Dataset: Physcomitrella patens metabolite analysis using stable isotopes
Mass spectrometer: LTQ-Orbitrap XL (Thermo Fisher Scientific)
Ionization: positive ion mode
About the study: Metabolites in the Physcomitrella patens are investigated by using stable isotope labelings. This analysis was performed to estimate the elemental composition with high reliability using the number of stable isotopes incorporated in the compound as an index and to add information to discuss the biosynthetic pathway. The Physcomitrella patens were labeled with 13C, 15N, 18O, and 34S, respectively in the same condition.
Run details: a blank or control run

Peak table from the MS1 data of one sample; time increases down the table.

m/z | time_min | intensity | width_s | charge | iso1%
150.014 | 30.33 | 3.2e3 | 210 | - | -
677.242 | 30.33 | 2.9e3 | 39 | - | -
240.180 | 30.33 | 2.9e3 | 130 | - | -
511.230 | 30.37 | 5.5e3 | 13 | - | -
178.009 | 30.37 | 4.5e3 | 349 | - | -
272.186 | 30.37 | 4.3e3 | 21 | - | -
493.017 | 30.41 | 2.0e4 | 13 | - | -
228.986 | 30.41 | 4.6e3 | 26 | - | -
341.196 | 30.41 | 3.8e3 | 26 | - | -
253.143 | 30.41 | 3.3e3 | 67 | - | -
256.154 | 30.41 | 2.7e3 | 31 | - | -
309.206 | 30.46 | 5.6e3 | 289 | - | -
495.013 | 30.46 | 3.5e3 | 10 | - | -
354.319 | 30.46 | 3.2e3 | 107 | - | -
285.188 | 30.50 | 5.7e3 | 301 | - | -
934.421 | 30.54 | 2.5e4 | 13 | 1 | 54
215.128 | 30.54 | 3.2e3 | 138 | - | -
232.154 | 30.59 | 2.7e3 | 54 | - | -
307.191 | 30.59 | 2.7e3 | 154 | - | -
215.146 | 30.63 | 1.1e4 | 169 | - | -
110.522 | 30.67 | 6.2e3 | 18 | - | -
287.204 | 30.67 | 3.1e3 | 176 | - | -
175.096 | 30.72 | 1.5e4 | 16 | - | -
348.202 | 30.72 | 6.1e3 | 272 | - | -
255.243 | 30.72 | 2.9e3 | 127 | - | -
676.239 | 30.76 | 7.4e3 | 13 | - | -
127.112 | 30.85 | 5.4e3 | 13 | - | -
219.195 | 30.89 | 2.6e4 | 13 | - | -
145.122 | 30.89 | 2.2e4 | 13 | - | -
109.101 | 30.89 | 3.6e3 | 18 | - | -
201.185 | 30.89 | 3.4e3 | 10 | - | -
283.190 | 30.89 | 3.1e3 | 286 | - | -
159.964 | 30.89 | 2.9e3 | 52 | - | -
578.539 | 30.89 | 2.9e3 | 24 | - | -
334.222 | 30.98 | 1.1e4 | 150 | 1 | 24
320.207 | 30.98 | 7.1e3 | 417 | - | -
197.653 | 30.98 | 3.8e3 | 77 | - | -
303.199 | 30.98 | 2.8e3 | 237 | - | -
167.013 | 31.02 | 3.1e4 | 119 | - | -
204.967 | 31.02 | 2.1e4 | 85 | - | -
200.996 | 31.02 | 1.7e4 | 116 | - | -
440.267 | 31.02 | 1.1e4 | 244 | - | -
458.278 | 31.02 | 9.8e3 | 225 | - | -
306.191 | 31.02 | 8.7e3 | 65 | - | -
336.238 | 31.02 | 6.5e3 | 251 | - | -
217.998 | 31.02 | 6.2e3 | 59 | - | -
159.969 | 31.02 | 6.1e3 | 80 | - | -
250.201 | 31.02 | 2.9e3 | 21 | - | -
391.271 | 31.02 | 2.8e3 | 47 | - | -
186.960 | 31.06 | 3.3e3 | 39 | - | -
194.118 | 31.06 | 2.9e3 | 103 | - | -
183.988 | 31.11 | 4.0e3 | 13 | - | -
450.288 | 31.11 | 3.8e3 | 374 | - | -
286.238 | 31.11 | 3.5e3 | 93 | - | -
233.175 | 31.15 | 5.1e3 | 18 | - | -
326.254 | 31.15 | 2.8e3 | 215 | - | -
493.149 | 31.19 | 1.1e4 | 21 | 1 | 31
459.282 | 31.19 | 2.9e3 | 39 | - | -
416.283 | 31.24 | 3.0e3 | 26 | - | -
354.337 | 31.28 | 3.4e3 | 212 | - | -
434.293 | 31.33 | 7.5e3 | 75 | - | -
353.214 | 31.37 | 9.4e3 | 258 | - | -
322.222 | 31.41 | 3.7e3 | 178 | - | -
109.522 | 31.41 | 3.2e3 | 114 | - | -
690.507 | 31.41 | 2.7e3 | 119 | - | -
237.149 | 31.41 | 2.7e3 | 202 | - | -
258.170 | 31.46 | 5.1e3 | 28 | - | -
334.241 | 31.46 | 5.0e3 | 192 | - | -
185.023 | 31.46 | 3.9e3 | 96 | - | -
185.117 | 31.46 | 3.2e3 | 165 | - | -
308.207 | 31.50 | 4.9e3 | 67 | - | -
272.186 | 31.50 | 4.0e3 | 93 | - | -
286.201 | 31.50 | 4.0e3 | 54 | - | -
344.207 | 31.50 | 3.6e3 | 184 | - | -
350.254 | 31.50 | 2.7e3 | 91 | - | -
275.233 | 31.54 | 2.8e4 | 12 | - | -
266.173 | 31.54 | 6.5e3 | 10 | - | -
331.259 | 31.54 | 4.2e3 | 10 | - | -
300.217 | 31.54 | 4.0e3 | 310 | - | -
198.185 | 31.54 | 3.8e3 | 10 | - | -
244.195 | 31.58 | 1.5e4 | 15 | - | -
244.184 | 31.58 | 7.8e3 | 10 | - | -
339.137 | 31.58 | 5.7e3 | 12 | - | -
227.164 | 31.58 | 5.2e3 | 33 | - | -
273.170 | 31.58 | 3.7e3 | 271 | - | -
840.286 | 31.58 | 3.6e3 | 44 | - | -
244.155 | 31.58 | 3.4e3 | 33 | - | -
382.280 | 31.58 | 2.9e3 | 209 | - | -
188.628 | 31.58 | 2.8e3 | 72 | - | -
188.630 | 31.58 | 2.7e3 | 189 | - | -
122.096 | 31.66 | 2.8e3 | 119 | - | -
110.522 | 31.70 | 5.8e3 | 44 | - | -
285.206 | 31.70 | 3.1e3 | 23 | - | -
382.243 | 31.75 | 3.4e3 | 127 | - | -
445.120 | 31.75 | 2.8e3 | 103 | - | -
288.290 | 31.79 | 4.3e3 | 18 | - | -
406.262 | 31.88 | 4.5e3 | 282 | - | -
348.256 | 31.88 | 4.5e3 | 254 | - | -
442.337 | 31.88 | 2.8e3 | 31 | - | -
396.259 | 31.92 | 5.9e3 | 223 | - | -
183.988 | 31.92 | 4.1e3 | 46 | - | -
707.465 | 31.92 | 2.8e3 | 13 | - | -
161.154 | 31.96 | 9.3e3 | 16 | - | -
105.091 | 31.96 | 7.8e3 | 10 | - | -
376.233 | 32.01 | 9.7e3 | 656 | - | -
292.263 | 32.01 | 9.2e3 | 16 | - | -
258.206 | 32.01 | 3.7e3 | 29 | - | -
127.506 | 32.01 | 2.9e3 | 41 | - | -
384.296 | 32.01 | 2.7e3 | 21 | - | -
186.959 | 32.05 | 3.8e3 | 21 | - | -
183.988 | 32.05 | 3.4e3 | 13 | - | -
390.212 | 32.05 | 2.7e3 | 249 | - | -
136.021 | 32.10 | 4.1e3 | 21 | - | -
404.264 | 32.14 | 9.4e3 | 618 | 1 | 18
303.884 | 32.14 | 6.8e3 | 21 | - | -
391.251 | 32.14 | 4.2e3 | 73 | - | -
445.120 | 32.14 | 3.0e3 | 13 | - | -
310.222 | 32.14 | 2.9e3 | 70 | - | -
492.317 | 32.14 | 2.8e3 | 150 | - | -
197.652 | 32.18 | 3.2e3 | 39 | - | -
229.162 | 32.23 | 1.3e4 | 132 | - | -
149.956 | 32.23 | 4.7e3 | 18 | - | -
301.165 | 32.23 | 2.9e3 | 23 | - | -
223.058 | 32.23 | 2.9e3 | 29 | - | -
113.017 | 32.23 | 2.8e3 | 52 | - | -
223.069 | 32.23 | 2.8e3 | 21 | - | -
159.965 | 32.23 | 2.8e3 | 39 | - | -
200.991 | 32.27 | 2.8e3 | 26 | - | -
346.222 | 32.31 | 1.0e4 | 191 | - | -
359.206 | 32.31 | 3.4e3 | 36 | - | -
306.264 | 32.31 | 3.0e3 | 88 | - | -
289.165 | 32.36 | 3.5e3 | 88 | - | -
426.270 | 32.36 | 3.4e3 | 78 | - | -
110.522 | 32.40 | 6.1e3 | 34 | - | -
183.988 | 32.40 | 3.9e3 | 31 | - | -
377.272 | 32.40 | 3.7e3 | 339 | - | -
271.154 | 32.40 | 3.6e3 | 487 | - | -
318.191 | 32.44 | 8.2e3 | 428 | - | -
175.090 | 32.44 | 3.2e3 | 138 | - | -
288.253 | 32.49 | 3.1e4 | 13 | 1 | 11
657.197 | 32.49 | 3.2e3 | 60 | - | -
137.096 | 32.49 | 2.9e3 | 18 | - | -
378.249 | 32.53 | 1.1e4 | 471 | - | -
223.988 | 32.53 | 9.8e3 | 1898 | - | -
422.257 | 32.53 | 4.9e3 | 44 | - | -
286.238 | 32.53 | 3.9e3 | 90 | - | -
285.170 | 32.53 | 3.0e3 | 275 | - | -
150.014 | 32.53 | 2.8e3 | 42 | - | -
190.996 | 32.53 | 2.7e3 | 16 | - | -
304.284 | 32.57 | 6.8e3 | 10 | - | -
372.238 | 32.57 | 3.1e3 | 244 | - | -
276.217 | 32.57 | 2.9e3 | 63 | - | -
362.217 | 32.61 | 8.5e3 | 86 | - | -
354.249 | 32.61 | 2.9e3 | 106 | - | -
334.186 | 32.66 | 4.7e3 | 76 | - | -
191.164 | 32.70 | 5.4e3 | 13 | - | -
195.138 | 32.70 | 4.5e3 | 39 | - | -
243.159 | 32.70 | 3.6e3 | 36 | - | -
304.248 | 32.70 | 3.0e3 | 163 | - | -
379.288 | 32.70 | 2.8e3 | 116 | - | -
259.238 | 32.75 | 9.3e3 | 18 | - | -
258.206 | 32.75 | 7.3e3 | 23 | - | -
215.128 | 32.75 | 5.0e3 | 34 | - | -
181.122 | 32.75 | 4.1e3 | 29 | - | -
256.175 | 32.75 | 2.9e3 | 39 | - | -
214.180 | 32.79 | 3.5e4 | 21 | 1 | 9
230.175 | 32.79 | 9.8e3 | 26 | - | -
213.148 | 32.79 | 7.7e3 | 52 | - | -
223.059 | 32.79 | 4.0e3 | 72 | - | -
420.278 | 32.79 | 3.6e3 | 54 | - | -
223.067 | 32.79 | 3.2e3 | 86 | - | -
110.008 | 32.79 | 3.1e3 | 54 | - | -
578.885 | 32.83 | 3.2e3 | 10 | - | -
173.165 | 32.92 | 4.7e3 | 13 | - | -
406.280 | 32.96 | 8.0e3 | 447 | - | -
110.522 | 32.96 | 6.3e3 | 23 | - | -
183.988 | 32.96 | 3.6e3 | 72 | - | -
329.196 | 32.96 | 3.6e3 | 65 | - | -
240.180 | 32.96 | 3.1e3 | 142 | - | -
304.285 | 33.01 | 2.7e4 | 13 | - | -
368.264 | 33.01 | 8.4e3 | 26 | - | -
240.232 | 33.01 | 6.4e3 | 10 | - | -
392.264 | 33.09 | 1.1e4 | 193 | 1 | 39
110.522 | 33.09 | 5.5e3 | 10 | - | -
534.327 | 33.09 | 5.3e3 | 18 | - | -
442.293 | 33.09 | 4.9e3 | 493 | - | -
197.655 | 33.18 | 4.4e3 | 59 | - | -
267.195 | 33.18 | 3.3e3 | 454 | - | -
476.322 | 33.18 | 2.9e3 | 13 | - | -
183.138 | 33.18 | 2.9e3 | 80 | - | -
368.228 | 33.18 | 2.9e3 | 49 | - | -
331.321 | 33.18 | 2.8e3 | 93 | - | -
225.185 | 33.22 | 3.2e3 | 134 | - | -
330.191 | 33.22 | 2.8e3 | 173 | - | -
267.159 | 33.26 | 3.5e3 | 219 | - | -
380.264 | 33.26 | 3.4e3 | 332 | - | -
214.253 | 33.31 | 1.1e4 | 10 | - | -
495.235 | 33.31 | 9.0e3 | 15 | - | -
512.262 | 33.31 | 7.1e3 | 15 | - | -
115.112 | 33.31 | 3.9e3 | 13 | - | -
